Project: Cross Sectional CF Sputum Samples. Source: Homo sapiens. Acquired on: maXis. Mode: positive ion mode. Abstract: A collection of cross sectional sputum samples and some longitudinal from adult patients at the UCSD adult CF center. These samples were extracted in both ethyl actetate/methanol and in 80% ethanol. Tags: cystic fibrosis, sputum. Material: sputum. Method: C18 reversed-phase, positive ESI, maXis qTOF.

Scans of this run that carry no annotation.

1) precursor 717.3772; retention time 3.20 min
mz,intensity
129.0873,30
270.0985,30
358.1662,55
444.2061,41
470.1862,68
487.2098,100
488.2117,30
517.2924,30
572.3079,35
583.2739,34

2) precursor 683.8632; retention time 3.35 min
mz,intensity
233.1403,13
421.6547,13
465.2036,18
483.2175,21
666.3478,12
674.3660,31
675.3748,23
676.3214,15
681.4097,13
683.8629,100

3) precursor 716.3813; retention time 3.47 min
mz,intensity
369.1945,20
383.1465,20
496.2333,50
500.3038,59
501.3122,23
514.2443,47
609.3197,41
627.3337,53
628.3385,35
716.3843,100

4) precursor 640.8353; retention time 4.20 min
mz,intensity
129.0845,25
157.1158,21
166.0732,36
215.1288,24
229.1427,30
263.1310,100
264.1352,22
523.2661,39
585.3063,25
625.2976,22

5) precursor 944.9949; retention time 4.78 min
mz,intensity
118.0717,50
257.1718,50
303.1695,47
350.1690,44
410.2381,65
566.2789,47
695.3695,50
839.6370,61
887.1383,63
944.9882,100

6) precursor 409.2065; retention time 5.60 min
mz,intensity
106.0496,12
171.8951,12
172.0259,100
180.1344,13
190.0382,70
191.0399,39
198.0969,11
200.0942,12
281.0886,17
335.1402,13

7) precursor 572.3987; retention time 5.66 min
mz,intensity
129.0882,100
169.0839,15
197.1189,12
294.2773,17
305.1745,24
465.3376,16
466.3350,16
483.3467,19
484.3583,12
572.3958,30

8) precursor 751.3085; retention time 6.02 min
mz,intensity
136.0591,14
173.0841,13
173.1174,21
214.0997,14
260.0940,15
337.1124,17
437.1183,15
437.1900,100
437.2364,14
438.1909,21

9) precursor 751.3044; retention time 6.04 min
mz,intensity
110.0548,10
210.0349,9
286.1630,11
398.8229,9
424.6684,11
437.1901,100
437.3008,12
438.1940,54
440.9233,11
454.1550,9

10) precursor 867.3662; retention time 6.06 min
mz,intensity
175.0231,8
329.9057,7
387.9095,7
419.1723,7
425.7917,8
453.1642,100
453.2347,8
454.1674,21
455.1639,15
603.5483,9

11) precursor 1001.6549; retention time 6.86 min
mz,intensity
184.0611,60
339.2828,42
480.3063,50
481.3058,31
485.2611,45
522.3550,100
523.3577,43
524.2721,50
544.3360,27
545.3458,25

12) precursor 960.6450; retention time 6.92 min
mz,intensity
338.3033,5
438.2998,10
480.2979,6
482.3545,24
504.3393,9
522.3538,100
523.3542,35
523.4031,6
524.3598,9
544.3345,17

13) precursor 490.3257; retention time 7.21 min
mz,intensity
81.0622,11
82.0561,10
95.0649,15
151.1220,11
154.9967,19
318.3096,100
319.3126,29
336.3213,58
337.3313,11
416.2886,10

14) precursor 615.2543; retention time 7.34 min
mz,intensity
177.9902,13
227.1798,13
282.9637,15
301.1359,18
335.2422,13
337.0989,100
338.1048,35
495.2309,16
526.3583,13
557.1477,13

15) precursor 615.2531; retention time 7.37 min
mz,intensity
136.9323,15
159.0643,12
230.2766,12
259.1007,11
301.1719,16
337.0992,100
338.1005,13
339.2433,13
357.1440,13
514.2289,11

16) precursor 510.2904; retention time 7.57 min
mz,intensity
124.9226,24
167.9660,100
185.9807,22
264.8315,22
341.2971,23
399.7964,24
449.2378,69
451.2421,21
508.3408,24
510.2851,33

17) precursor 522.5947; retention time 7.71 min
mz,intensity
134.9875,13
156.8531,13
183.0763,12
184.0636,21
270.3056,15
285.0345,12
343.2134,14
433.3444,13
496.1964,12
522.5938,100

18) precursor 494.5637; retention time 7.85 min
mz,intensity
154.9986,8
287.2875,7
315.1865,6
320.3256,28
321.3226,10
338.3336,7
340.3466,6
343.2943,8
492.3484,6
494.5604,100

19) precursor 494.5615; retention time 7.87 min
mz,intensity
123.9391,6
145.0355,6
164.9525,6
208.2351,8
236.2397,6
242.2780,15
270.3076,8
320.3239,26
453.4838,6
494.5616,100

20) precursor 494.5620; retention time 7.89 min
mz,intensity
140.0534,9
162.0469,11
175.0241,10
198.9709,10
270.3073,10
278.7824,13
320.3279,15
436.2401,10
492.3242,10
494.5635,100

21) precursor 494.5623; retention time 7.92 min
mz,intensity
140.0590,7
140.0792,6
184.0565,6
242.2666,7
252.9141,7
270.3073,15
277.1285,6
338.3541,7
492.8007,6
494.5612,100

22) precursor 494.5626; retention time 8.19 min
mz,intensity
95.0698,5
119.9848,5
168.0282,4
242.2719,8
246.8960,5
270.3094,7
323.3311,5
327.2176,5
340.3538,5
494.5618,100

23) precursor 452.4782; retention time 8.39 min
mz,intensity
85.0083,19
95.0621,15
100.0956,19
109.0851,17
134.9851,17
255.7804,18
307.1109,19
395.1909,17
429.0757,23
452.4802,100

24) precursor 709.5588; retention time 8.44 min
mz,intensity
184.0630,7
349.2053,49
350.2062,12
353.2608,100
354.2627,26
379.2768,93
380.2781,27
381.2781,11
407.0838,7
407.1565,9

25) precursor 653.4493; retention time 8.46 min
mz,intensity
184.1025,4
266.9190,4
267.1168,11
323.1786,8
337.0966,5
349.2055,100
350.2093,21
419.1847,4
449.2838,4
560.4374,4

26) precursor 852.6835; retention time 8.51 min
mz,intensity
146.9636,11
184.0614,100
185.0603,13
519.2616,9
791.5834,15
792.5927,12
793.5978,12
848.6477,13
850.6661,23
852.6860,19

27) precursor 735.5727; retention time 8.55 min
mz,intensity
134.9389,7
184.0597,15
215.1247,7
353.9579,9
375.2237,11
376.2353,8
379.2760,100
379.3371,8
380.2833,48
591.5073,8

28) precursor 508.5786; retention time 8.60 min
mz,intensity
99.0600,8
193.1451,6
195.1646,6
204.9436,7
205.0945,8
336.3543,10
375.2318,7
426.1984,7
506.5499,6
508.5794,100

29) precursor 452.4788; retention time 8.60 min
mz,intensity
116.0905,12
123.1062,15
221.0996,12
226.2390,14
228.2295,26
241.2654,12
254.2764,14
256.2541,12
353.3974,13
452.4803,100

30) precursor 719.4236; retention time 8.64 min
mz,intensity
80.9263,14
136.0637,17
165.9091,12
184.0641,57
194.1078,15
439.0574,15
463.0701,15
519.2546,13
717.5768,12
719.4255,100

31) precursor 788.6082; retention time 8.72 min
mz,intensity
184.0617,100
185.0704,15
199.0916,10
264.2751,13
337.1010,11
338.1254,10
375.2191,12
586.4047,10
592.5808,11
605.5472,41

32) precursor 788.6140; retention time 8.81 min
mz,intensity
124.9840,7
184.0621,100
185.0647,11
297.1390,7
341.2945,9
474.4573,8
603.5247,14
605.5505,31
606.5529,10
788.6175,19

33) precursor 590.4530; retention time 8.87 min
mz,intensity
86.0766,20
103.0452,14
104.0896,100
181.0164,15
184.0606,55
185.0616,13
212.0279,12
240.0874,14
587.5461,32
590.4544,30

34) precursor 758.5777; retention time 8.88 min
mz,intensity
184.0218,11
184.0614,100
185.0645,16
186.0772,11
209.0740,11
211.0304,19
218.9117,16
308.2933,11
339.2815,13
565.4944,13

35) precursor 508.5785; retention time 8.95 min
mz,intensity
108.9835,5
150.9974,5
168.0241,6
220.1288,5
256.2966,5
271.3071,5
365.2982,5
427.3323,5
492.5504,5
508.5786,100

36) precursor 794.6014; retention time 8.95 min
mz,intensity
146.9678,29
184.0615,100
377.2426,36
590.5636,17
605.5465,29
606.5571,30
615.5741,22
735.5341,33
736.5298,44
794.5975,45

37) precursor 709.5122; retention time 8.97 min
mz,intensity
184.0700,16
197.0692,13
254.1303,17
285.1289,17
289.9156,13
365.2994,22
366.3000,15
377.2355,100
378.2430,29
707.5415,14

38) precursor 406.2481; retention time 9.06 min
mz,intensity
75.1069,5
91.0344,12
119.0692,22
178.0992,4
195.0756,5
196.1002,53
197.1041,14
288.1711,4
390.2175,4
406.2480,100

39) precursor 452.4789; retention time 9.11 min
mz,intensity
86.0436,9
137.1233,7
228.2260,9
229.2283,8
254.2775,8
256.2571,16
258.2675,10
391.3061,8
436.4829,11
452.4777,100

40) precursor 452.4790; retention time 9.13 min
mz,intensity
88.0611,7
123.0268,8
130.1054,8
149.0084,8
149.0691,10
200.1895,7
228.2219,8
256.2549,17
284.2855,13
452.4783,100

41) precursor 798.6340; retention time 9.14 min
mz,intensity
121.8806,10
184.0623,100
185.0684,15
393.2967,9
520.2065,9
523.6108,10
591.5685,11
612.5314,9
736.5170,15
798.6306,20

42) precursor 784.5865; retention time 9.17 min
mz,intensity
134.0122,11
146.9688,11
184.0621,100
185.0656,14
312.2538,11
323.1636,10
339.2822,23
423.3472,10
424.3437,14
603.5328,13

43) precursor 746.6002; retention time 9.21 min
mz,intensity
184.0617,100
185.0657,9
226.9396,9
362.8778,9
381.1739,10
385.2295,31
386.2347,11
403.2383,9
480.3177,10
522.5940,10

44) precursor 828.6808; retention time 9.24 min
mz,intensity
124.9862,10
133.0690,10
163.9940,10
184.0619,100
185.0630,18
293.9095,10
307.0777,15
404.7686,12
826.6634,20
828.6913,13

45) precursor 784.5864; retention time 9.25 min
mz,intensity
63.9871,12
98.8938,11
184.0629,100
185.0672,13
192.9739,11
338.2705,18
426.9991,11
441.2887,11
608.3348,10
645.6224,11

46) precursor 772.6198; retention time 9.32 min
mz,intensity
109.0872,5
124.9873,5
158.9968,5
183.9489,5
184.0618,100
185.0636,11
271.2367,6
701.4113,5
769.5843,6
772.6218,10

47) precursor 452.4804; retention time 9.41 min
mz,intensity
106.9033,13
162.0370,13
200.1867,17
226.2413,18
228.2202,24
242.2392,13
256.2532,22
258.2713,16
339.1817,13
452.4792,100

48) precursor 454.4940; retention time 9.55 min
mz,intensity
107.0665,10
200.1880,19
209.2001,9
228.2238,14
229.8364,9
254.2726,17
436.4925,16
437.4836,10
452.4768,100
454.4910,80

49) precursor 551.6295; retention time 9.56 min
mz,intensity
81.8860,24
184.8840,22
204.1307,33
210.0406,23
276.1154,24
296.2928,22
303.2073,22
311.2809,22
377.3870,22
551.6262,100

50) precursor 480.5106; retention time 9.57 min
mz,intensity
153.0370,9
207.0863,10
228.2520,8
256.2524,10
284.3164,9
317.1164,9
362.6766,9
454.2737,12
477.3043,11
480.5122,100

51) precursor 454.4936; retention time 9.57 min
mz,intensity
226.2406,18
227.2578,18
230.2388,17
254.2836,18
256.2601,23
347.2429,17
408.7495,15
429.2403,17
452.4797,86
454.4915,100

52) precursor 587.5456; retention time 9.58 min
mz,intensity
163.0626,11
176.0651,12
177.9956,12
206.1034,14
207.0562,13
209.0668,19
253.0605,18
299.1311,15
585.6138,12
587.5470,100

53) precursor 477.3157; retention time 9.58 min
mz,intensity
153.0417,31
155.0604,20
158.9565,20
184.8788,43
228.2191,44
253.0582,32
283.1779,21
365.1902,35
474.4795,32
477.3147,100

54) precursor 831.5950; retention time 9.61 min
mz,intensity
184.0613,100
236.2279,36
264.2617,27
265.2622,21
267.0749,30
285.0869,25
307.0656,22
492.4733,54
828.6847,23
831.5944,78

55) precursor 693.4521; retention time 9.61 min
mz,intensity
100.0976,13
115.0943,14
151.9960,15
329.2360,16
437.2050,19
494.5560,18
505.3527,27
511.4875,13
690.7830,18
693.4500,100

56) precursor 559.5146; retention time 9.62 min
mz,intensity
151.0616,20
161.0489,21
179.0589,18
181.1104,25
197.0685,25
236.1185,29
254.1329,19
305.1631,21
448.2661,18
559.5140,100

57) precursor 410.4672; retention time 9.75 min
mz,intensity
80.9299,16
103.9910,13
124.0743,17
153.1134,13
177.1824,15
189.0076,19
191.1554,16
234.1151,12
301.1326,33
410.4689,100

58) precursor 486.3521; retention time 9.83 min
mz,intensity
198.9851,16
223.1083,15
224.1071,14
262.0951,22
263.0960,13
374.2253,42
375.2211,29
378.2219,14
451.7438,13
486.3517,100

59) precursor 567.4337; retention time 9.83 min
mz,intensity
220.1220,20
248.1193,100
249.1228,22
266.1319,57
281.2884,27
282.2708,86
299.2978,49
310.3045,80
311.3073,24
327.3334,22

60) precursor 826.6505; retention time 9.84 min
mz,intensity
184.0638,100
263.0809,16
307.0742,12
325.0881,26
326.0920,15
335.1330,12
340.8713,13
381.1505,41
519.2271,11
680.0432,11

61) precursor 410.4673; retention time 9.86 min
mz,intensity
109.0975,9
133.8970,7
135.9987,8
186.2125,7
242.2915,6
293.0884,7
294.1274,6
298.1436,6
316.1189,12
410.4656,100

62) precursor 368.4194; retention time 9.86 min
mz,intensity
171.0882,10
189.0993,12
202.8852,10
210.1156,10
213.1117,17
273.1585,11
312.0988,13
324.3164,10
326.3480,13
368.4191,100

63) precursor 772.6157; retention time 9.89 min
mz,intensity
89.0405,14
133.0709,26
141.1592,15
177.0973,14
184.0635,100
200.1142,14
382.2846,19
453.3171,14
521.4175,15
546.5200,14

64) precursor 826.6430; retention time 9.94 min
mz,intensity
184.0607,100
263.0842,39
279.0791,25
280.0753,16
285.0896,15
307.0749,79
308.0799,16
325.0847,61
381.1481,58
437.2137,18

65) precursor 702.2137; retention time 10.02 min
mz,intensity
184.0621,32
223.0538,43
268.9710,19
285.0024,29
299.0558,34
355.0605,100
359.0229,32
360.0161,33
371.0944,28
431.0803,30

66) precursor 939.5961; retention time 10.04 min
mz,intensity
415.1718,11
471.2371,11
527.2972,9
581.2399,9
638.2943,14
639.3062,8
694.3622,13
695.3691,8
750.4196,11
939.5965,100

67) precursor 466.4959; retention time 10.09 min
mz,intensity
70.9226,10
87.9631,11
133.0909,9
226.2403,16
242.2404,10
242.2763,9
244.2514,10
270.2620,11
464.4889,10
466.4935,100

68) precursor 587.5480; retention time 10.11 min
mz,intensity
123.0622,8
133.0497,8
150.9954,9
167.0573,11
193.0376,8
211.0479,8
338.3293,8
441.2982,16
443.2959,12
587.5472,100

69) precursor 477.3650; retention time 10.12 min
mz,intensity
102.0748,36
134.9888,36
146.9972,42
163.0612,38
183.0927,37
184.8752,42
228.2231,67
256.2556,100
383.4052,36
452.0699,35

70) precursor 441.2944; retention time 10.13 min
mz,intensity
87.9575,14
93.0184,12
121.1201,15
137.0767,13
189.0175,15
236.0781,14
315.1524,28
426.3789,16
427.3770,12
441.2954,100

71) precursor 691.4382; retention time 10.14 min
mz,intensity
233.0726,24
269.0924,31
271.1352,15
307.1462,20
382.1719,18
631.4118,22
632.4216,19
688.4782,27
689.4673,23
691.4405,100

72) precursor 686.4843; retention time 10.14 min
mz,intensity
187.0719,20
205.0745,14
251.0835,31
252.0846,13
269.0944,100
270.0948,13
308.1475,18
355.0697,21
359.0256,16
429.0882,19

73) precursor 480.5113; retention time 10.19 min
mz,intensity
174.0369,7
184.8772,11
228.2374,7
256.2566,16
324.3298,9
382.3860,7
441.2976,13
442.2961,9
443.3042,7
480.5116,100

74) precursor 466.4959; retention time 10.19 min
mz,intensity
134.9876,10
186.2237,6
215.2067,7
226.2374,7
242.2398,17
242.2727,6
244.1024,6
270.2783,7
291.1929,7
466.4965,100

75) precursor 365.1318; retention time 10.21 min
mz,intensity
86.0307,54
97.0460,49
158.9493,100
160.0792,49
162.0346,54
195.0398,52
198.1030,52
226.8658,55
243.1189,52
245.1130,50

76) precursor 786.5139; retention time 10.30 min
mz,intensity
124.0676,14
157.0922,15
184.0640,85
193.0732,12
206.1292,14
216.9980,15
246.9649,14
486.2741,12
552.4378,12
786.5105,100

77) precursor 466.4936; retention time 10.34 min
mz,intensity
149.0073,8
182.8849,8
184.8825,11
186.1715,9
214.2026,8
230.2371,7
242.2378,11
277.7209,7
464.3037,10
466.4930,100

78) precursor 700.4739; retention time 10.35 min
mz,intensity
203.1199,12
257.1393,11
274.1384,14
302.1274,15
320.1451,27
441.3074,17
520.3544,11
528.3290,11
640.4559,16
700.4684,100

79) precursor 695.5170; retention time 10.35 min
mz,intensity
133.1065,17
228.1724,16
266.1006,16
274.1345,33
287.7285,17
320.1438,100
321.1431,29
376.2059,17
394.2172,27
693.4380,16

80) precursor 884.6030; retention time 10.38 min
mz,intensity
147.0006,15
313.1987,14
354.2942,13
361.9951,12
412.1442,13
500.7669,11
511.0957,15
601.6300,12
741.5488,14
884.5988,100

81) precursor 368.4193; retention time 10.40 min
mz,intensity
109.0498,8
114.0727,9
136.0195,9
157.0448,10
213.1001,9
242.0718,12
284.2830,9
324.3722,9
348.8525,8
368.4196,100

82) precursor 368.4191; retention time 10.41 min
mz,intensity
85.0852,6
119.0306,14
160.8923,7
165.0648,8
176.0618,9
190.0517,9
195.9565,8
313.1460,7
325.3214,7
368.4173,100

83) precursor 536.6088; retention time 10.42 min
mz,intensity
97.0849,11
282.2722,100
283.2804,17
284.2834,17
299.2989,34
310.3044,12
492.5455,32
493.5466,13
534.5912,15
536.6064,91

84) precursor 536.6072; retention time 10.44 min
mz,intensity
97.0790,13
270.3059,9
281.2883,14
282.2718,69
283.2758,29
284.2839,17
299.2958,24
310.3085,9
534.5732,9
536.6090,100

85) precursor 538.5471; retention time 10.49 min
mz,intensity
147.1069,8
253.2495,9
281.2865,27
282.2728,100
282.9472,7
283.2751,22
284.2861,14
299.3013,20
492.5493,10
536.6035,53

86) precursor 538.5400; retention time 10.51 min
mz,intensity
254.2355,5
281.2896,17
282.2718,100
283.2741,28
284.2827,8
299.2992,20
300.3004,8
493.5521,6
535.5872,5
536.6072,26

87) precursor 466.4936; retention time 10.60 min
mz,intensity
102.0715,12
184.1597,12
226.2383,16
228.2236,17
229.0413,12
242.2398,27
244.2612,20
256.2528,16
329.1631,13
466.4928,100

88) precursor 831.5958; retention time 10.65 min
mz,intensity
184.0628,25
221.0848,16
233.0091,21
267.0764,29
285.0894,27
307.0761,22
352.7959,20
355.0678,22
359.0265,17
831.5931,100

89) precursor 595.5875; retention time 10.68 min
mz,intensity
158.9516,17
180.9467,12
218.9185,13
282.2741,13
309.3153,24
310.3023,100
311.3065,43
327.3281,24
372.1572,17
593.5936,30

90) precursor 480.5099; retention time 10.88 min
mz,intensity
102.0725,7
116.0897,10
225.0335,7
228.2205,27
256.2559,22
285.1249,7
285.2961,7
337.0923,7
478.4889,13
480.5092,100

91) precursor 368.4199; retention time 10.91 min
mz,intensity
79.8974,13
107.9583,15
140.0792,15
163.0608,13
176.0540,13
184.8776,23
202.8880,13
213.1010,18
324.3197,36
368.4204,100

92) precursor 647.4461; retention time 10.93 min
mz,intensity
135.0638,13
211.0498,12
364.1894,12
382.8643,12
507.4096,12
523.6084,20
536.3241,13
587.5417,15
645.4936,16
647.4470,100

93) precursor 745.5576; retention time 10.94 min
mz,intensity
89.0331,14
163.0611,11
170.0369,10
251.1157,10
360.9114,10
630.4692,10
633.4504,12
709.3752,14
717.5293,10
745.5522,100

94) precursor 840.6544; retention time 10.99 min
mz,intensity
207.0915,11
231.0833,13
235.0855,18
279.0795,46
280.0847,12
297.0891,100
298.0917,25
336.1353,13
409.2201,18
475.2687,11

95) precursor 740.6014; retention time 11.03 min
mz,intensity
221.0361,24
239.0465,100
240.0521,20
241.0594,38
242.0633,22
251.0837,68
257.0579,73
259.0702,23
269.0924,32
369.1873,22

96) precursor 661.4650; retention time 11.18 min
mz,intensity
124.0700,15
125.0752,16
225.0654,30
226.0673,21
226.9400,16
230.9715,18
249.9358,15
549.3408,39
601.4415,16
661.4609,100

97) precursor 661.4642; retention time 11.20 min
mz,intensity
215.0230,7
225.0639,11
226.0732,7
227.0737,10
324.0828,7
495.2698,8
549.3427,21
601.4376,14
602.4586,8
661.4631,100

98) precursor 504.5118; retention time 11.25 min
mz,intensity
162.0450,16
162.9786,25
270.3044,16
271.3259,17
300.3250,17
339.2338,18
373.9593,16
502.4301,18
502.4979,16
504.5091,100

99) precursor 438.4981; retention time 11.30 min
mz,intensity
134.9897,7
140.8876,7
190.0148,9
199.0131,8
208.0258,8
211.0388,7
214.2393,11
230.1320,7
287.1494,7
438.4967,100

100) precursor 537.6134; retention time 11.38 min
mz,intensity
216.9097,26
262.2458,100
280.2568,36
281.2899,36
282.2701,74
282.3044,37
299.2987,67
492.5451,36
520.5358,32
534.5621,31
